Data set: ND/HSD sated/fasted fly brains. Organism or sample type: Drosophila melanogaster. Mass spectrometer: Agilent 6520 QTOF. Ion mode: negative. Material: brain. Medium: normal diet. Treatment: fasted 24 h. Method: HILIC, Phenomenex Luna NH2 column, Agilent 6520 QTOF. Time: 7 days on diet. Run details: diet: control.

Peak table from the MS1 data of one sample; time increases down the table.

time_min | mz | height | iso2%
22.82 | 209.933 | 7.1e2 | -
22.82 | 122.969 | 6.7e2 | -
22.84 | 260.920 | 1.2e3 | -
22.84 | 1002.919 | 9.3e2 | -
22.84 | 276.927 | 7.5e2 | -
22.84 | 366.889 | 6.9e2 | -
22.86 | 254.908 | 1.4e3 | -
22.86 | 270.930 | 8.5e2 | -
22.87 | 364.890 | 9.5e2 | -
22.87 | 198.954 | 8.5e2 | -
22.89 | 176.931 | 1.7e3 | -
22.89 | 254.959 | 8.1e2 | -
22.89 | 658.785 | 6.6e2 | -
22.91 | 517.037 | 2.3e3 | -
22.91 | 705.991 | 1.7e3 | -
22.91 | 442.871 | 1.1e3 | -
22.91 | 639.783 | 1.0e3 | -
22.92 | 996.010 | 1.4e3 | -
22.92 | 260.922 | 1.3e3 | -
22.92 | 1041.041 | 1.2e3 | -
22.92 | 255.235 | 8.6e2 | -
22.94 | 283.265 | 1.0e3 | -
22.94 | 287.911 | 9.2e2 | -
22.97 | 379.910 | 7.7e2 | -
22.99 | 595.787 | 8.0e2 | -
22.99 | 330.845 | 7.3e2 | -
22.99 | 285.047 | 7.2e2 | -
22.99 | 313.893 | 7.0e2 | -
22.99 | 613.780 | 6.8e2 | -
22.99 | 691.975 | 6.7e2 | -
23.02 | 260.918 | 1.2e3 | -
23.02 | 596.816 | 9.7e2 | -
23.04 | 186.978 | 1.1e3 | -
23.04 | 518.034 | 8.9e2 | -
23.06 | 343.072 | 2.0e3 | -
23.06 | 253.017 | 7.4e2 | -
23.09 | 288.910 | 2.0e3 | -
23.11 | 343.996 | 1.4e3 | -
23.11 | 838.738 | 6.9e2 | -
23.11 | 350.854 | 6.7e2 | -
23.12 | 191.019 | 9.7e2 | -
23.12 | 1030.012 | 8.2e2 | -
23.12 | 141.016 | 7.9e2 | -
23.12 | 270.928 | 6.8e2 | -
23.12 | 478.837 | 6.6e2 | -
23.14 | 176.047 | 9.2e2 | -
23.14 | 94.981 | 8.0e2 | -
23.16 | 345.008 | 2.3e3 | -
23.16 | 252.926 | 1.6e3 | -
23.16 | 580.813 | 1.4e3 | -
23.16 | 734.768 | 8.3e2 | -
23.17 | 338.985 | 2.3e3 | -
23.17 | 318.889 | 1.8e3 | -
23.17 | 682.789 | 9.9e2 | -
23.17 | 255.232 | 9.4e2 | -
23.17 | 212.913 | 9.4e2 | -
23.17 | 501.840 | 8.7e2 | -
23.17 | 155.059 | 8.5e2 | -
23.17 | 360.968 | 6.7e2 | -
23.19 | 560.810 | 9.5e2 | -
23.19 | 700.800 | 8.1e2 | -
23.21 | 186.974 | 1.3e3 | -
23.22 | 291.088 | 7.8e2 | -
23.24 | 371.871 | 8.9e2 | -
23.24 | 478.834 | 6.6e2 | -
23.27 | 272.878 | 1.1e3 | -
23.29 | 260.920 | 1.4e3 | -
23.31 | 413.873 | 1.1e3 | -
23.31 | 150.941 | 9.6e2 | -
23.31 | 253.018 | 7.2e2 | -
23.32 | 413.824 | 9.8e2 | -
23.32 | 734.774 | 8.7e2 | -
23.34 | 502.837 | 8.3e2 | -
23.36 | 330.845 | 7.2e2 | -
23.41 | 371.867 | 1.1e3 | -
23.41 | 596.811 | 9.1e2 | -
23.42 | 230.530 | 2.1e3 | -
23.42 | 462.066 | 1.6e3 | -
23.42 | 759.767 | 6.9e2 | -
23.44 | 257.925 | 2.4e3 | -
23.44 | 212.913 | 1.1e3 | -
23.44 | 233.041 | 8.0e2 | -
23.44 | 550.767 | 7.0e2 | -
23.44 | 236.914 | 6.7e2 | -
23.46 | 270.883 | 2.5e3 | -
23.46 | 252.923 | 1.9e3 | -
23.46 | 430.834 | 1.8e3 | -
23.46 | 318.887 | 1.7e3 | -
23.46 | 372.863 | 1.5e3 | -
23.46 | 176.044 | 8.9e2 | -
23.46 | 392.854 | 7.9e2 | -
23.46 | 306.075 | 7.0e2 | -
23.46 | 276.880 | 6.9e2 | -
23.46 | 285.049 | 6.8e2 | -
23.47 | 311.904 | 1.7e3 | -
23.47 | 308.509 | 1.1e3 | -
23.47 | 364.890 | 9.6e2 | -
23.47 | 432.827 | 8.2e2 | -
23.47 | 255.230 | 7.9e2 | -
23.47 | 198.952 | 7.8e2 | -
23.47 | 640.781 | 7.2e2 | -
23.49 | 176.930 | 1.5e3 | -
23.49 | 560.813 | 7.6e2 | -
23.49 | 295.883 | 7.6e2 | -
23.51 | 502.832 | 8.7e2 | -
23.54 | 314.896 | 1.2e3 | -
23.54 | 379.908 | 8.0e2 | -
23.54 | 171.139 | 6.9e2 | -
23.56 | 186.978 | 9.7e2 | -
23.57 | 260.917 | 1.1e3 | -
23.57 | 681.790 | 8.2e2 | -
23.57 | 400.864 | 7.7e2 | -
23.57 | 700.796 | 7.3e2 | -
23.59 | 354.855 | 1.2e3 | -
23.59 | 734.771 | 9.2e2 | -
23.59 | 235.918 | 7.1e2 | -
23.61 | 332.881 | 7.5e2 | -
23.62 | 432.828 | 8.3e2 | -
23.64 | 560.805 | 9.7e2 | -
23.67 | 313.898 | 6.7e2 | -
23.69 | 353.856 | 1.0e3 | -
23.69 | 350.851 | 7.2e2 | -
23.69 | 700.801 | 6.8e2 | -
23.71 | 317.889 | 7.9e2 | -
23.74 | 621.825 | 7.5e2 | -
23.77 | 683.787 | 7.0e2 | -
23.77 | 478.837 | 6.6e2 | -
23.79 | 716.761 | 6.7e2 | -
23.79 | 235.920 | 6.7e2 | -
23.81 | 272.885 | 1.0e3 | -
23.81 | 270.932 | 7.0e2 | -
23.82 | 254.905 | 1.4e3 | -
23.82 | 353.860 | 1.1e3 | -
23.82 | 1002.923 | 9.9e2 | -
23.82 | 1000.933 | 9.4e2 | -
23.82 | 408.872 | 6.7e2 | -
23.84 | 330.904 | 1.8e3 | -
23.84 | 197.040 | 1.2e3 | -
23.84 | 186.976 | 1.1e3 | -
23.84 | 176.981 | 8.2e2 | -
23.84 | 150.938 | 8.0e2 | -
23.84 | 452.826 | 6.8e2 | -
23.86 | 441.871 | 1.5e3 | -
23.86 | 155.059 | 8.4e2 | -
23.86 | 392.854 | 6.6e2 | -
23.87 | 442.020 | 1.5e3 | -
23.87 | 595.794 | 7.3e2 | -
23.89 | 490.800 | 1.3e3 | -
23.89 | 413.861 | 1.2e3 | -
23.89 | 313.905 | 7.9e2 | -
23.91 | 415.877 | 1.4e3 | -
23.91 | 640.778 | 6.6e2 | -
23.92 | 442.014 | 1.2e3 | -
23.92 | 502.838 | 8.6e2 | -
23.92 | 431.832 | 7.6e2 | -
23.97 | 413.876 | 1.2e3 | -
23.97 | 413.824 | 1.1e3 | -
23.97 | 700.794 | 8.7e2 | -
23.99 | 314.892 | 1.2e3 | -
23.99 | 272.880 | 1.2e3 | -
24.00 | 596.806 | 1.2e3 | -
24.00 | 176.933 | 1.2e3 | -
24.00 | 254.908 | 1.2e3 | -
24.00 | 499.843 | 1.2e3 | -
24.00 | 255.234 | 8.0e2 | -
24.00 | 521.842 | 6.8e2 | -
24.02 | 537.808 | 7.3e2 | -
24.02 | 176.978 | 7.1e2 | -
24.04 | 252.925 | 1.7e3 | -
24.04 | 285.048 | 7.5e2 | -
24.04 | 319.889 | 6.7e2 | -
24.05 | 288.910 | 1.6e3 | -
24.05 | 196.905 | 1.1e3 | -
24.07 | 155.062 | 8.5e2 | -
24.07 | 339.900 | 7.7e2 | -
24.07 | 313.899 | 7.4e2 | -
24.07 | 291.086 | 7.2e2 | -
24.09 | 306.078 | 7.0e2 | -
24.12 | 427.006 | 1.5e3 | -
24.12 | 379.907 | 9.0e2 | -
24.14 | 560.810 | 8.3e2 | -
24.16 | 314.892 | 9.0e2 | -
24.16 | 554.810 | 7.6e2 | -
24.17 | 173.077 | 1.0e3 | -
24.21 | 596.809 | 9.9e2 | -
24.21 | 655.797 | 8.1e2 | -
24.21 | 276.879 | 6.7e2 | -
24.22 | 623.821 | 7.3e2 | -
24.24 | 560.802 | 8.9e2 | -
24.27 | 176.931 | 1.1e3 | -
24.29 | 577.823 | 1.7e3 | -
24.29 | 254.955 | 1.0e3 | -
24.29 | 150.941 | 7.3e2 | -
24.30 | 380.905 | 1.7e3 | -
24.30 | 458.829 | 1.5e3 | -
24.30 | 212.916 | 7.9e2 | -
24.30 | 516.813 | 7.0e2 | -
24.32 | 330.904 | 1.5e3 | -
24.32 | 637.786 | 9.4e2 | -
24.32 | 157.123 | 8.7e2 | -
